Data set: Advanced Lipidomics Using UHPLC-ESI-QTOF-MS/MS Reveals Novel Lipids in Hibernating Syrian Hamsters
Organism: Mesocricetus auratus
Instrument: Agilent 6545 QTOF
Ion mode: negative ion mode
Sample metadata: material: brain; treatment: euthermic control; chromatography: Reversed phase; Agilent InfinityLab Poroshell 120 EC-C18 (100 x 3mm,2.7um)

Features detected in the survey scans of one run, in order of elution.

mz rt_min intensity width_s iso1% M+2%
873.538 10.11 8.6e2 13 - -
852.524 10.11 8.6e2 12 - -
102.974 10.11 8.3e2 17 - -
293.175 10.11 3.9e3 86 - -
410.279 10.11 2.4e3 54 - -
1013.550 10.11 2.4e3 12 - -
851.531 10.11 1.8e3 16 - -
319.230 10.11 1.7e3 20 - -
213.058 10.11 1.5e3 54 - -
1535.084 10.11 1.2e3 7 55 -
1556.065 10.11 1.1e3 7 88 54
886.496 10.11 8.4e2 12 - -
686.264 10.11 7.3e2 11 - -
956.539 10.12 1.4e3 14 47 -
1095.552 10.12 1.3e3 15 - -
970.535 10.12 8.8e2 13 64 -
199.097 10.12 7.5e2 53 - -
850.544 10.13 4.6e3 13 - -
904.617 10.13 2.5e3 10 54 -
584.293 10.13 1.5e3 7 - -
726.317 10.13 1.1e3 13 - -
748.298 10.13 7.4e2 15 - -
1052.628 10.14 1.6e3 11 - -
857.549 10.15 8.8e2 11 - -
614.518 10.16 7.9e2 10 - -
970.625 10.16 5.5e3 10 51 27
814.619 10.16 5.4e3 8 41 15
775.546 10.16 3.8e3 12 32 12
850.574 10.16 2.6e3 6 - -
794.612 10.16 1.5e3 8 - -
1053.631 10.16 1.0e3 10 34 -
1176.551 10.16 8.3e2 14 60 -
791.599 10.17 6.2e3 9 57 19
338.244 10.17 2.7e3 243 - -
856.545 10.17 1.4e3 14 - -
843.599 10.17 1.1e3 7 - -
860.553 10.17 8.1e2 8 65 -
764.580 10.18 3.8e3 9 48 -
395.313 10.18 2.2e3 46 - -
813.622 10.18 1.2e3 8 - -
636.552 10.18 7.3e2 9 - -
468.281 10.19 3.8e3 15 - -
695.545 10.19 1.4e3 37 - -
121.029 10.19 1.3e3 30 - -
795.615 10.19 7.6e2 8 - -
728.604 10.20 3.3e3 10 50 -
185.081 10.20 1.1e3 8 - -
775.610 10.20 8.5e2 15 - -
952.627 10.20 8.1e2 14 - -
418.324 10.20 7.8e2 52 - -
832.546 10.21 2.2e3 16 51 25
842.596 10.21 2.5e3 9 - -
914.548 10.22 1.1e3 16 - -
870.623 10.24 1.8e3 15 66 21
102.931 10.25 8.9e2 24 - -
624.556 10.26 2.3e3 15 - -
803.627 10.26 1.1e3 11 - -
793.557 10.28 2.9e3 12 32 -
762.543 10.28 1.2e3 11 - -
696.548 10.28 8.2e2 32 - -
625.560 10.29 1.3e3 14 - -
518.298 10.29 7.9e2 11 - -
792.554 10.31 5.7e3 13 - -
176.948 10.31 1.1e3 49 - -
776.577 10.31 1.3e3 11 - -
807.594 10.31 1.1e3 11 33 -
167.975 10.32 1.4e3 21 - -
1006.008 10.33 1.2e3 38 29 -
997.012 10.34 1.5e3 121 - -
306.995 10.36 8.2e2 33 - -
169.974 10.36 7.8e2 2 - -
806.590 10.37 1.9e3 10 - -
782.613 10.37 7.6e2 11 - -
116.972 10.38 1.4e3 31 - -
429.013 10.38 1.3e3 42 - -
439.320 10.39 8.9e2 32 47 -
305.022 10.40 2.3e3 49 - -
168.971 10.41 4.6e3 76 - -
169.983 10.41 7.4e2 8 - -
427.017 10.42 9.1e2 32 - -
265.007 10.44 8.3e2 29 - -
160.934 10.45 9.2e2 33 - -
409.404 10.46 3.2e3 38 - -
146.967 10.46 1.4e3 26 - -
147.004 10.46 1.8e3 49 - -
172.830 10.46 1.2e3 21 - -
469.026 10.47 2.1e3 43 - -
149.978 10.47 1.9e3 53 - -
143.991 10.47 1.6e3 27 - -
593.019 10.48 1.8e3 41 - -
963.624 10.48 9.8e2 10 - -
387.025 10.50 3.1e3 47 17 -
765.528 10.50 1.4e3 10 - -
675.021 10.51 9.7e2 37 - -
962.620 10.51 1.6e3 9 - -
228.938 10.51 1.5e3 32 - -
808.629 10.51 1.0e3 13 - -
345.014 10.51 8.9e2 31 - -
168.835 10.52 1.1e3 18 - -
282.953 10.52 9.0e2 4 - -
183.004 10.53 1.4e3 27 - -
352.998 10.53 1.1e3 26 - -
907.636 10.55 6.2e3 11 40 13
347.010 10.55 2.7e3 44 - -
511.016 10.55 2.4e3 37 19 -
223.019 10.55 1.7e3 60 - -
988.635 10.55 9.1e2 11 - -
800.624 10.56 1.5e3 9 45 -
170.832 10.56 1.3e3 22 - -
551.012 10.56 9.8e2 31 - -
120.923 10.57 8.1e2 54 - -
410.407 10.59 1.1e3 34 - -
639.530 10.61 1.3e3 11 - -
182.970 10.61 1.2e3 15 - -
717.008 10.61 7.7e2 27 - -
636.556 10.63 4.0e3 11 46 13
180.939 10.63 9.8e2 28 - -
158.938 10.64 1.1e3 55 - -
996.611 10.64 9.1e2 11 - -
178.944 10.65 9.2e2 32 - -
102.974 10.65 9.0e2 28 - -
134.894 10.65 7.5e2 17 - -
914.610 10.67 2.0e3 14 - -
802.595 10.68 1.9e3 14 68 -
172.956 10.69 7.3e2 64 - -
915.614 10.70 1.0e3 14 - -
835.530 10.70 8.4e2 16 - -
891.595 10.71 1.4e3 12 - -
1078.555 10.72 1.1e3 11 - -
914.549 10.73 3.5e3 11 60 -
675.517 10.73 9.4e2 10 - -
622.270 10.73 9.1e2 9 43 -
540.267 10.73 8.7e2 9 - -
996.551 10.74 1.7e3 13 57 -
185.118 10.74 7.5e2 5 - -
778.594 10.75 1.9e3 13 52 -
142.019 10.75 8.8e2 35 - -
674.512 10.75 1.9e3 9 - -
517.297 10.75 1.3e3 28 - -
753.553 10.77 1.3e3 9 - -
793.544 10.80 1.0e3 16 43 -
791.543 10.80 1.9e3 16 - -
872.533 10.80 7.3e2 4 - -
819.566 10.81 1.8e3 13 39 -
187.096 10.81 1.4e3 47 - -
859.540 10.81 1.2e3 7 - -
568.298 10.81 1.1e3 11 35 -
896.536 10.82 9.0e2 9 55 -
938.549 10.84 6.0e3 11 58 -
818.564 10.84 3.4e3 13 - -
732.304 10.84 1.0e3 11 - -
1020.552 10.85 3.2e3 10 53 -
1102.555 10.85 1.8e3 9 57 -
964.544 10.85 8.8e2 11 - -
499.451 10.85 1.9e3 10 52 -
650.301 10.85 1.7e3 10 33 -
792.325 10.85 9.3e2 12 48 -
516.300 10.85 8.4e2 25 - -
119.923 10.86 2.2e3 71 - -
869.559 10.86 1.5e3 12 57 -
710.322 10.86 1.1e3 12 54 -
628.320 10.86 1.1e3 9 37 -
832.503 10.86 8.5e2 9 - -
715.972 10.87 1.7e3 87 - -
882.541 10.88 1.9e3 11 53 -
918.633 10.89 1.8e3 11 59 37
895.625 10.89 1.7e3 11 31 -
101.966 10.91 2.1e3 76 - -
871.625 10.91 8.3e2 15 - -
829.612 10.91 8.0e2 21 - -
894.623 10.92 3.0e3 13 - -
804.556 10.93 1.0e3 7 52 -
156.942 10.98 1.2e3 23 - -
780.570 10.98 8.8e2 14 - -
828.611 11.00 1.7e3 17 - -
102.964 11.00 1.4e3 79 - -
968.617 11.01 2.0e3 15 - -
861.545 11.01 1.4e3 14 - -
708.307 11.01 1.3e3 25 - -
1105.573 11.01 1.1e3 13 43 -
898.553 11.01 8.6e2 9 53 -
800.559 11.02 2.5e3 10 - -
730.539 11.02 1.1e3 11 53 -
659.505 11.02 8.4e2 10 - -
884.557 11.03 2.4e3 14 49 -
834.520 11.03 9.8e2 13 - -
1022.567 11.04 3.1e3 13 59 22
966.558 11.04 1.1e3 14 51 -
867.618 11.04 8.4e2 4 - -
922.518 11.04 7.6e2 14 - -
887.617 11.05 2.1e3 17 - -
801.562 11.05 1.5e3 9 - -
790.310 11.05 9.4e2 25 - -
624.555 11.05 9.2e2 5 - -
862.551 11.05 8.5e2 12 45 -
864.534 11.06 4.8e3 10 41 -
946.536 11.06 1.9e3 11 59 -
1104.570 11.06 1.8e3 14 - -
808.527 11.06 1.2e3 5 - -
1186.571 11.06 8.4e2 13 - -
